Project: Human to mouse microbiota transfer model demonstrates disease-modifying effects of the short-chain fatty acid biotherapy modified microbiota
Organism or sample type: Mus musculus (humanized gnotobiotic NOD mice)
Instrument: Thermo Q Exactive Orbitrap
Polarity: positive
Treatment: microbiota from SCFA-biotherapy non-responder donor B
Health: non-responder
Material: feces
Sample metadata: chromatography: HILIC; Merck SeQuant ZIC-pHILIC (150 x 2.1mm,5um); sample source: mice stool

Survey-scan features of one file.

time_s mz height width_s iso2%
316 397.1133 2.5e6 88 -
316 327.1545 2.4e6 28 -
316 254.1503 2.1e6 31 -
316 353.1431 1.3e6 14 -
316 423.3626 1.2e6 61 -
316 337.2742 1.1e6 22 -
316 271.1540 1.0e6 43 -
317 324.1579 2.1e6 41 -
317 336.1438 2.0e6 27 -
317 366.1544 1.6e6 20 -
317 327.1076 1.5e6 36 -
317 375.1559 1.2e6 25 -
317 356.2869 1.2e6 21 -
317 378.1742 1.1e6 32 -
317 301.1398 1.0e6 30 -
318 273.1815 4.4e6 26 -
318 658.1986 1.6e6 34 -
318 228.0872 1.5e6 17 -
318 304.1028 1.0e6 27 -
318 338.1738 1.0e6 12 -
319 297.1813 3.4e6 34 -
320 253.1435 1.3e6 54 -
320 437.3418 1.2e6 44 -
320 273.0855 3.8e6 102 -
320 246.1704 2.5e6 69 -
320 133.1015 1.0e6 39 -
321 219.0869 5.1e6 102 -
321 283.1659 1.2e6 79 -
321 326.2083 1.1e6 6 -
322 286.1284 1.3e6 28 -
322 379.1514 1.3e6 38 -
322 487.2303 1.1e6 18 -
323 235.1697 1.1e6 46 -
323 371.1931 1.0e6 13 -
324 299.1726 1.4e6 17 -
325 284.1254 1.4e6 73 -
325 253.1802 1.3e6 30 -
326 193.1229 3.6e6 71 -
326 458.3715 2.1e6 57 -
326 213.0990 1.2e6 15 -
